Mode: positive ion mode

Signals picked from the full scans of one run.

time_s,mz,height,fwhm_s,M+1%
948,605.537,5.0e1,13,-
948,413.238,4.3e1,3,-
948,704.641,3.0e1,6,-
948,575.486,2.9e1,6,-
948,717.638,1.3e1,3,-
949,566.518,7.8e1,3,-
949,604.536,7.5e1,17,-
949,596.561,6.0e1,7,-
949,542.517,3.3e1,8,-
949,657.564,2.0e1,7,-
949,514.501,2.0e1,4,-
949,710.570,1.6e1,3,-
949,102.131,1.5e1,3,-
949,634.581,6.3e1,23,-
949,223.983,3.7e1,11,-
949,520.451,3.4e1,11,-
950,548.473,5.2e1,3,52
950,623.582,3.5e1,6,-
950,569.541,3.5e1,5,-
950,547.452,2.1e1,3,-
950,1167.574,1.6e1,4,-
950,664.615,5.2e1,14,-
950,579.520,4.8e1,7,-
950,638.612,4.6e1,5,-
950,581.550,4.1e1,3,-
950,141.966,4.0e1,4,-
950,680.635,3.8e1,12,-
950,661.584,3.2e1,9,-
950,523.466,3.2e1,10,-
950,691.624,2.6e1,3,-
950,659.572,2.5e1,5,-
950,500.482,2.3e1,7,-
950,718.658,2.1e1,6,-
950,689.612,2.1e1,5,-
951,628.526,4.1e1,6,-
951,338.329,3.2e1,3,-
951,572.476,2.5e1,7,-
951,765.416,2.5e1,8,-
951,538.494,7.4e1,17,-
951,550.498,6.9e1,9,-
951,672.591,4.5e1,16,-
951,635.585,3.7e1,5,-
951,146.983,3.2e1,10,-
951,625.599,2.8e1,3,-
951,558.449,2.3e1,3,-
952,648.592,7.8e1,16,-
952,554.524,6.7e1,8,-
952,593.530,5.4e1,8,-
952,676.615,5.3e1,21,-
952,610.580,4.8e1,6,-
952,783.501,3.7e1,3,-
952,716.646,2.7e1,15,-
952,528.513,2.2e1,4,-
952,419.278,1.8e1,3,-
952,740.650,1.4e1,5,-
952,630.537,5.7e1,5,-
952,662.612,4.9e1,6,-
952,614.513,4.5e1,7,-
952,512.483,4.1e1,8,-
952,243.880,3.8e1,9,-
952,494.425,3.1e1,9,-
952,561.460,2.8e1,6,-
952,730.674,2.2e1,5,-
953,606.553,7.6e1,7,-
953,535.462,2.9e1,4,-
953,380.187,6.6e1,3,-
953,650.610,5.4e1,18,-
953,539.491,3.5e1,7,-
953,468.430,1.9e1,6,-
954,380.191,6.6e1,4,-
954,562.496,6.3e1,6,-
954,688.612,3.5e1,8,-
954,498.468,3.2e1,3,-
954,339.163,2.9e1,4,-
954,686.592,2.8e1,8,-
954,507.233,2.5e1,6,-
954,765.409,2.2e1,2,-
954,839.425,1.9e1,13,-
954,554.530,7.2e1,7,-
954,548.478,7.1e1,10,-
954,607.551,5.7e1,13,-
954,588.503,5.7e1,4,-
954,630.552,5.5e1,10,-
954,658.573,4.9e1,27,-
954,546.456,3.6e1,9,-
954,525.473,2.5e1,6,-
954,640.628,2.3e1,3,-
955,660.581,4.6e1,9,-
955,141.984,4.5e1,5,-
955,563.495,3.8e1,5,-
955,496.455,3.7e1,6,-
955,584.569,2.9e1,10,-
955,533.440,2.0e1,7,-
955,521.448,2.0e1,8,-
955,632.562,6.8e1,21,-
955,526.491,5.4e1,7,-
955,601.514,2.9e1,4,-
955,611.580,2.8e1,10,-
955,518.423,2.5e1,10,-
955,558.463,2.2e1,6,-
